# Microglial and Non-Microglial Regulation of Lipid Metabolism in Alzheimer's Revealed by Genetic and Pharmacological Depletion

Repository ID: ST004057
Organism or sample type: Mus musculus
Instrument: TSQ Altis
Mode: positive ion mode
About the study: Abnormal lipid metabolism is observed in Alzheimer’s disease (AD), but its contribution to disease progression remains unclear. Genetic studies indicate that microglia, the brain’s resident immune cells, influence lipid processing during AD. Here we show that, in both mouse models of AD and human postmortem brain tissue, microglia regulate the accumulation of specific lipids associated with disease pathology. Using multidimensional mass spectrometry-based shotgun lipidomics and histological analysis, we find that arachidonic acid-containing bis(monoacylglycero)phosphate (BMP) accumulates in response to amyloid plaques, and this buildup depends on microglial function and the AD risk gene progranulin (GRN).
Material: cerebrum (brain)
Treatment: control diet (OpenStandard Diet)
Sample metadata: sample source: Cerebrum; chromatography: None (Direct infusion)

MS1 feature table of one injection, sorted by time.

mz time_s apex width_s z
637.7 401 8.9e4 10 -
912.7 402 5.0e5 3 -
650.5 402 4.8e5 7 -
651.5 402 4.5e5 3 -
727.5 402 2.1e5 111 -
882.3 402 1.6e5 20 -
715.1 402 1.4e5 15 -
646.0 402 1.3e5 10 -
877.7 402 1.3e5 15 -
927.1 402 9.3e4 16 -
617.9 402 7.9e4 7 -
747.9 402 2.6e5 6 -
826.2 402 1.7e5 10 -
613.2 402 1.6e5 5 -
868.9 402 1.4e5 7 -
684.8 402 1.1e5 12 -
936.2 402 1.1e5 10 -
601.5 403 1.5e6 3 1
833.7 403 8.9e5 3 -
834.6 403 8.3e5 6 -
731.7 403 4.8e5 9 -
846.9 403 1.7e5 10 -
933.3 403 1.2e5 8 -
915.0 404 3.1e5 6 -
614.5 404 2.2e5 7 -
637.0 404 1.5e5 26 -
924.9 404 1.2e5 5 -
733.5 405 5.8e5 4 -
990.6 405 2.0e5 17 -
707.2 405 1.6e5 6 -
610.0 405 1.2e5 9 -
985.0 405 1.0e5 6 -
626.6 405 8.3e4 7 -
702.4 406 7.7e5 3 1
906.6 406 2.7e5 5 -
977.8 406 1.3e5 20 -
963.6 406 1.1e5 11 -
652.5 406 2.7e5 7 -
651.8 406 2.2e5 6 -
980.2 406 1.2e5 4 -
919.8 406 1.1e5 21 -
959.0 407 2.0e5 10 -
829.2 407 1.6e5 5 -
972.6 407 1.3e5 7 -
706.1 407 1.2e5 16 -
951.9 407 1.2e5 9 -
649.3 408 3.0e5 4 -
650.4 408 2.1e5 5 -
689.2 408 1.5e5 22 -
825.0 408 1.5e5 10 -
845.1 408 1.4e5 8 -
878.1 408 9.8e4 10 -
901.3 409 2.1e5 4 -
729.3 409 1.4e5 9 -
727.3 409 1.3e5 5 -
989.1 409 1.1e5 11 -
990.9 409 9.4e4 9 -
636.4 409 9.3e4 13 -
937.6 410 1.5e5 16 -
836.2 410 1.3e5 4 -
903.7 410 1.3e5 16 -
663.7 410 1.2e5 8 -
660.3 410 7.4e4 6 -
617.5 410 6.7e5 3 -
955.8 410 3.5e5 5 -
955.1 410 1.9e5 15 -
891.5 410 1.5e5 10 -
633.9 410 1.5e5 17 -
994.2 410 1.1e5 7 -
932.1 410 1.0e5 14 -
684.5 411 3.5e5 3 -
713.6 411 1.9e5 10 -
903.1 411 1.3e5 9 -
666.8 411 1.3e5 9 -
862.1 411 1.2e5 8 -
913.3 411 1.0e5 5 -
655.5 412 6.1e5 5 1
654.8 412 2.7e5 6 -
958.7 412 1.2e5 13 -
991.5 412 1.0e5 17 -
650.0 412 9.1e4 8 -
810.7 413 1.5e6 3 -
718.1 413 1.8e5 6 -
627.0 413 9.0e4 5 -
821.6 414 1.0e6 3 -
746.3 414 3.1e5 11 -
896.0 414 1.8e5 6 -
621.5 414 1.6e5 16 -
647.1 414 1.5e5 7 -
648.0 414 1.4e5 3 -
957.3 414 1.1e5 12 -
947.9 414 1.0e5 7 -
998.2 414 9.1e4 10 -
629.5 414 2.9e5 4 -
897.6 414 2.1e5 10 -
976.9 414 1.9e5 4 1
871.2 414 1.0e5 8 -
905.0 416 1.2e5 6 -
697.5 418 9.5e5 3 -
852.6 418 6.1e5 3 -
